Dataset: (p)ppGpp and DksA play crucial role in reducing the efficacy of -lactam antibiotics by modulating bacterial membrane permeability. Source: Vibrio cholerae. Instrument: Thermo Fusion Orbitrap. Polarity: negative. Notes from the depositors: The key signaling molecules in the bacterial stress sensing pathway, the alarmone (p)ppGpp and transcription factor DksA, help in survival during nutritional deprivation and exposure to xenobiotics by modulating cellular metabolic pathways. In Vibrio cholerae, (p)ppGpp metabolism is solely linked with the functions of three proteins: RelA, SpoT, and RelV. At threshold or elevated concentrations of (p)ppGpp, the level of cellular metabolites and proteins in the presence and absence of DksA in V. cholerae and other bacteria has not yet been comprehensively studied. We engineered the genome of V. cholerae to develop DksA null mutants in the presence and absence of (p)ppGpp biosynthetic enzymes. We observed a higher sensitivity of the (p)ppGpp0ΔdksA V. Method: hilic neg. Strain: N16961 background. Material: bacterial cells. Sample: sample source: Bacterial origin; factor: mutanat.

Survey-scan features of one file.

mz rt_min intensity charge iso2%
127.0011 15.23 3.8e4 - -
143.0712 15.23 3.2e4 - -
105.0192 15.23 2.9e4 - -
296.9013 15.23 1.4e4 - -
132.0202 15.23 5.1e3 - -
670.8377 15.23 4.9e3 - -
306.8535 15.23 4.7e3 - -
134.0471 15.26 3.7e4 - -
129.0556 15.29 3.5e4 - -
460.7974 15.32 6.9e3 - -
194.9556 15.32 5.8e3 - -
123.0198 15.32 4.6e3 - -
99.0086 15.38 7.4e3 - -
566.7695 15.38 5.3e3 - -
416.8413 15.38 5.3e3 - -
256.9662 15.38 4.7e3 - -
127.0011 15.40 3.6e4 - -
192.9586 15.40 1.7e4 - -
141.0304 15.43 4.7e3 - -
262.9554 15.43 4.7e3 - -
127.0011 15.49 3.5e4 - -
157.0507 15.49 5.1e3 - -
221.0667 15.52 5.8e3 - -
622.7498 15.52 4.7e3 - -
98.9667 15.55 5.2e4 - -
75.0086 15.55 3.7e4 - -
312.9327 15.55 6.9e3 - -
108.0204 15.55 5.1e3 - -
211.1340 15.55 4.8e3 - -
115.0399 15.58 3.9e4 - -
134.0471 15.58 3.4e4 - -
172.1059 15.58 4.7e3 - -
85.0293 15.67 5.9e3 - -
115.0399 15.76 3.5e4 - -
286.8901 15.76 2.1e4 - -
299.0066 15.79 4.8e3 - -
116.9723 15.85 5.2e4 - -
98.9667 15.85 5.0e4 - -
129.0556 15.85 3.6e4 - -
348.7863 15.85 4.6e3 - -
127.0011 15.91 3.5e4 - -
98.9667 15.93 5.1e4 - -
174.9924 15.93 4.0e4 - -
115.0399 15.93 3.9e4 - -
134.0471 15.96 3.7e4 - -
148.0614 15.96 8.0e3 - -
75.0086 15.99 3.5e4 - -
482.8443 15.99 9.3e3 - -
272.9697 15.99 5.8e3 - -
133.9496 16.02 5.6e3 - -
506.7479 16.02 4.4e3 - -
143.0712 16.05 3.7e4 - -
352.9451 16.05 9.6e3 - -
157.0869 16.08 3.4e4 - -
129.0556 16.11 3.7e4 - -
185.1183 16.11 1.6e4 - -
299.0026 16.11 7.5e3 - -
370.9467 16.11 5.7e3 - -
408.7710 16.11 5.3e3 - -
105.0192 16.14 3.1e4 - -
94.0297 16.14 5.0e3 - -
127.0399 16.17 7.5e3 - -
107.0249 16.20 4.6e3 - -
180.8399 16.22 5.0e3 - -
352.9192 16.28 5.1e3 - -
420.2507 16.31 5.1e3 - -
182.8345 16.31 4.8e3 - -
400.7578 16.31 4.7e3 - -
134.9444 16.37 5.1e3 - -
588.7512 16.37 4.4e3 - -
314.9803 16.40 1.1e4 - -
372.8126 16.43 5.7e3 - -
254.8907 16.43 4.5e3 - -
101.0242 16.46 5.1e4 - -
86.0245 16.46 6.8e3 - -
115.0399 16.49 3.9e4 - -
254.9680 16.49 2.0e4 - -
132.9818 16.49 1.2e4 - -
151.0511 16.49 5.1e3 - -
99.0198 16.51 5.0e3 - -
446.7636 16.51 4.7e3 - -
75.0086 16.54 4.2e4 - -
203.0230 16.54 1.2e4 - -
133.9496 16.54 4.6e3 - -
158.0821 16.57 5.5e3 - -
468.8678 16.57 5.4e3 - -
492.8555 16.57 5.1e3 - -
522.7796 16.57 4.6e3 - -
174.9924 16.60 3.9e4 - -
127.0011 16.60 3.7e4 - -
412.9574 16.60 7.7e3 - -
290.9358 16.60 6.3e3 - -
129.0555 16.63 3.5e4 - -
202.9874 16.63 1.4e4 - -
420.7212 16.63 4.8e3 - -
98.0246 16.66 3.2e4 - -
102.0195 16.66 1.1e4 - -
410.9101 16.66 5.2e3 - -
230.9235 16.69 7.9e3 - -
173.0818 16.69 5.3e3 - -
120.9276 16.71 4.9e3 - -
177.0920 16.74 4.6e3 - -
115.0399 16.77 3.5e4 - -
532.8419 16.77 4.8e3 - -
227.9829 16.77 4.6e3 - -
272.8381 16.77 4.5e3 - -
143.0712 16.80 3.8e4 - -
78.9588 16.80 4.8e3 - -
150.9479 16.80 4.7e3 - -
221.1503 16.80 4.5e3 - -
116.9723 16.89 5.2e4 - -
115.0399 16.92 3.8e4 - -
180.8400 16.92 6.7e3 - -
670.8377 16.98 4.5e3 - -
436.8706 17.01 6.0e3 - -
127.0011 17.04 4.1e4 - -
322.7441 17.04 4.7e3 - -
103.0399 17.09 8.0e3 - -
87.0198 17.09 6.6e3 - -
638.7228 17.12 5.0e3 - -
172.1059 17.12 4.9e3 - -
468.9239 17.12 4.6e3 - -
588.7512 17.12 4.6e3 - -
98.9667 17.15 4.8e4 - -
218.0065 17.15 9.8e3 - -
116.9723 17.18 4.9e4 - -
75.0086 17.18 4.3e4 - -
113.0606 17.18 6.1e3 - -
115.0763 17.20 2.7e4 - -
127.0011 17.23 3.5e4 - -
328.9007 17.23 9.9e3 - -
408.9116 17.26 1.4e4 - -
115.0399 17.29 4.4e4 - -
129.0556 17.29 3.5e4 - -
72.9929 17.32 1.2e4 - -
100.0038 17.32 7.6e3 - -
136.9226 17.32 5.2e3 - -
336.8881 17.32 5.0e3 - -
98.9667 17.35 5.2e4 - -
231.0063 17.41 5.0e3 - -
111.0449 17.44 4.5e3 - -
127.0011 17.47 3.3e4 - -
135.0310 17.47 4.7e3 - -
134.0471 17.55 3.8e4 - -
171.0661 17.55 6.9e3 - -
163.0399 17.55 6.7e3 - -
112.0232 17.55 5.5e3 - -
164.0352 17.58 4.7e3 - -
648.7910 17.58 4.5e3 - -
115.0399 17.61 3.8e4 - -
360.8227 17.61 9.4e3 - -
143.0712 17.64 3.4e4 - -
91.0035 17.64 1.2e4 - -
98.0246 17.67 3.1e4 - -
127.0011 17.67 3.0e4 - -
141.0555 17.67 5.7e3 - -
103.0035 17.67 5.2e3 - -
129.0304 17.67 4.6e3 - -
452.8184 17.70 4.8e3 - -
114.0195 17.73 1.3e4 - -
380.8894 17.73 5.1e3 - -
220.1469 17.76 2.3e4 - -
236.9714 17.76 6.1e3 - -
114.0559 17.76 4.8e3 - -
115.0399 17.79 3.7e4 - -
159.1025 17.79 1.1e4 - -
354.8202 17.79 4.8e3 - -
174.9924 17.81 3.8e4 - -
129.0556 17.81 3.6e4 - -
141.0919 17.81 5.1e3 - -
272.9135 17.81 5.1e3 - -
142.0508 17.84 9.1e3 - -
110.0246 17.84 7.4e3 - -
85.0041 17.84 7.3e3 - -
176.9359 17.84 5.0e3 - -
132.0300 17.84 4.9e3 - -
221.1503 17.84 4.7e3 - -
157.0869 17.87 3.3e4 - -
388.9129 17.87 7.6e3 - -
291.0275 17.87 6.5e3 - -
436.7526 17.87 5.2e3 - -
98.9667 17.93 4.9e4 - -
199.1340 17.96 1.0e4 - -
187.0975 17.96 6.8e3 - -
169.0869 17.96 6.2e3 - -
111.0086 18.02 4.9e3 - -
394.8784 18.05 9.6e3 - -
214.9495 18.05 4.5e3 - -
130.0508 18.08 6.7e3 - -
134.0471 18.13 4.1e4 - -
115.0399 18.13 3.5e4 - -
492.8556 18.13 5.7e3 - -
127.0011 18.16 3.6e4 - -
414.8504 18.22 4.7e3 - -
171.1026 18.25 3.8e4 - -
98.0246 18.25 2.9e4 - -
157.0869 18.28 3.4e4 - -
143.0712 18.28 3.4e4 - -
145.0869 18.28 1.2e4 - -
113.0606 18.28 4.9e3 - -
75.0086 18.31 4.8e4 - -
129.0556 18.34 3.4e4 - -
127.0011 18.34 3.3e4 - -
115.0399 18.37 3.6e4 - -
444.8233 18.40 4.8e3 - -
148.9730 18.42 4.9e3 - -
124.0402 18.45 1.5e4 - -
157.0511 18.45 5.6e3 - -
473.2185 18.48 4.8e3 - -
116.9723 18.51 5.1e4 - -
98.9667 18.51 5.0e4 - -
115.0399 18.54 3.8e4 - -
127.0011 18.54 3.4e4 - -
336.9712 18.54 5.4e3 - -
446.7634 18.54 4.5e3 - -
134.0471 18.57 3.6e4 - -
143.0712 18.57 3.6e4 - -
157.0869 18.60 3.6e4 - -
145.0504 18.60 8.1e3 - -
191.1077 18.60 4.9e3 - -
248.8688 18.60 4.6e3 - -
522.7798 18.66 5.0e3 - -
566.7695 18.66 4.6e3 - -
416.8413 18.66 4.5e3 - -
264.9609 18.69 1.4e4 - -
112.9991 18.71 7.1e3 - -
270.2158 18.71 5.5e3 - -
127.0011 18.74 3.4e4 - -
640.7201 18.74 4.7e3 - -
140.0351 18.74 4.4e3 - -
143.0712 18.77 3.5e4 - -
564.8474 18.77 5.0e3 - -
101.0242 18.80 5.1e4 1 -
115.0399 18.80 4.3e4 - -
236.9714 18.80 5.0e3 - -
310.9345 18.86 2.5e4 - -
112.0402 18.86 5.9e3 - -
98.9667 18.92 4.8e4 - -
137.0242 18.92 8.7e3 - -
250.9817 18.92 6.3e3 - -
157.0506 18.92 4.6e3 - -
105.0192 18.95 2.7e4 - -
296.9189 18.95 4.8e3 - -
110.8989 18.98 3.4e4 - -
172.9578 18.98 2.8e4 - -
116.0351 18.98 1.7e4 - -
212.9892 18.98 8.8e3 - -
173.0818 18.98 5.8e3 - -
484.8420 18.98 5.6e3 - -
514.8187 18.98 5.1e3 - -
566.7694 18.98 4.5e3 - -
384.8672 19.01 1.7e4 - -
117.0555 19.01 9.6e3 - -
121.0390 19.01 6.2e3 - -
116.9723 19.04 4.9e4 - -
172.1059 19.07 4.8e3 - -
143.0712 19.10 3.8e4 - -
88.0038 19.10 7.7e3 - -
143.9784 19.10 5.5e3 - -
412.8260 19.10 4.5e3 - -
137.0355 19.12 1.3e4 - -
178.0621 19.12 5.1e3 - -
99.0086 19.15 8.4e3 - -
154.0621 19.15 6.4e3 - -
670.8379 19.15 5.8e3 - -
120.9276 19.15 5.3e3 - -
410.9101 19.15 4.6e3 - -
116.9723 19.18 4.7e4 - -
98.0246 19.18 3.2e4 - -
74.0245 19.18 1.1e4 - -
178.8404 19.18 8.8e3 - -
221.9706 19.18 4.8e3 - -
129.0556 19.21 3.9e4 - -
84.0089 19.21 1.2e4 - -
180.8400 19.21 7.9e3 - -
85.0293 19.21 5.6e3 - -
131.0712 19.24 1.3e4 - -
202.9604 19.24 5.7e3 - -
155.0712 19.24 4.9e3 - -
110.8999 19.24 4.6e3 - -
158.9116 19.27 2.7e4 - -
468.8679 19.27 5.5e3 - -
94.0296 19.27 4.9e3 - -
231.0062 19.27 4.5e3 - -
116.9723 19.30 4.7e4 - -
157.0517 19.30 5.6e3 - -
167.8775 19.33 1.9e4 - -
168.9805 19.33 1.2e4 - -
176.8433 19.33 1.1e4 - -
362.9381 19.33 9.0e3 - -
158.0902 19.33 4.6e3 - -
115.0399 19.36 3.6e4 - -
153.0304 19.36 6.5e3 - -
458.7999 19.36 6.4e3 - -
160.9113 19.39 3.0e4 - -
240.9164 19.39 9.0e3 - -
229.0018 19.39 8.4e3 - -
155.0461 19.39 5.0e3 - -
132.0201 19.39 4.6e3 - -
309.1746 19.42 1.1e4 - -
113.0355 19.42 9.0e3 - -
223.0824 19.42 8.0e3 - -
353.2006 19.42 7.5e3 - -
421.2269 19.42 7.1e3 - -
397.2267 19.42 6.3e3 - -
295.2281 19.42 5.6e3 - -
306.8535 19.42 5.3e3 - -
297.2437 19.45 2.2e4 1 -
409.1458 19.45 1.8e4 - -
228.0045 19.45 1.3e4 - -
271.2281 19.45 1.2e4 - -
151.0399 19.45 6.5e3 - -
141.0304 19.45 4.4e3 - -
241.2174 19.48 3.7e4 - -
293.1795 19.48 3.6e4 - -
267.2331 19.48 1.8e4 - -
423.1615 19.48 1.6e4 - -
299.2594 19.48 1.0e4 - -
136.0515 19.48 6.8e3 - -
321.2109 19.48 6.8e3 - -
228.0083 19.48 6.7e3 - -
114.9360 19.48 6.5e3 - -
72.0089 19.48 5.0e3 - -
269.2488 19.51 4.9e4 1 -
101.0242 19.51 3.8e4 - -
222.9681 19.51 1.6e4 - -
99.0198 19.51 5.5e3 - -
267.1968 19.51 5.1e3 - -
220.9710 19.54 3.6e4 - -
134.0471 19.54 3.4e4 - -
224.1657 19.54 2.8e4 1 -
328.1687 19.54 2.2e4 - -
125.0355 19.54 1.0e4 - -
460.9153 19.54 8.3e3 - -
330.1658 19.54 8.2e3 - -
235.1215 19.54 7.4e3 - -
309.2800 19.54 7.2e3 - -
148.0259 19.54 7.1e3 - -
208.9943 19.54 5.9e3 - -
142.0409 19.54 4.8e3 - -
297.2801 19.54 4.5e3 - -
352.2132 19.57 3.1e4 1 -
234.1501 19.57 3.1e4 - -
221.1548 19.57 1.1e4 - -
156.0012 19.57 1.0e4 - -
244.9612 19.57 9.2e3 - -
436.8706 19.57 7.7e3 - -
107.0249 19.57 7.5e3 - -
132.0566 19.57 6.8e3 - -
82.0296 19.57 5.6e3 - -
184.9943 19.57 5.6e3 - -
420.8968 19.57 4.7e3 - -
172.9578 19.60 3.4e4 - -
109.0406 19.60 2.3e4 - -
157.0518 19.60 1.4e4 - -
92.0252 19.60 1.2e4 - -
311.2958 19.60 1.2e4 - -
172.0628 19.60 1.1e4 - -
118.0409 19.60 1.1e4 - -
171.0676 19.60 1.1e4 - -
95.0249 19.60 1.0e4 - -
337.3115 19.60 9.9e3 - -
130.0409 19.60 7.6e3 - -
120.0565 19.60 7.6e3 - -
122.0358 19.60 7.2e3 - -
108.0202 19.60 7.1e3 - -
123.0198 19.60 5.6e3 - -
239.0598 19.60 4.8e3 - -
106.0409 19.63 2.8e4 - -
91.0300 19.63 2.3e4 - -
467.2442 19.63 1.9e4 1 -
167.9832 19.63 1.7e4 - -
394.8595 19.63 1.5e4 - -
97.0406 19.63 1.0e4 - -
136.9910 19.63 8.5e3 - -
134.0358 19.63 7.3e3 - -
492.8367 19.63 7.2e3 - -
121.0405 19.63 5.4e3 - -
139.0511 19.63 5.4e3 - -
144.0565 19.63 5.3e3 - -
151.0511 19.63 5.2e3 - -
105.0456 19.63 4.8e3 - -
164.0208 19.66 7.7e3 - -
206.1551 19.66 7.7e3 - -
420.9653 19.66 7.5e3 - -
304.8562 19.66 6.7e3 - -
144.0453 19.66 6.4e3 - -
588.7512 19.66 6.2e3 - -
124.0514 19.66 5.2e3 - -
227.9829 19.66 5.0e3 - -
123.9019 19.69 2.0e4 - -
414.3592 19.69 1.0e4 - -
406.9495 19.69 1.0e4 - -
408.9466 19.69 9.0e3 - -
404.9524 19.69 7.9e3 - -
134.9444 19.69 7.4e3 - -
344.9313 19.69 6.8e3 - -
416.8479 19.69 6.0e3 - -
167.1189 19.69 5.5e3 - -
378.8923 19.69 5.5e3 - -
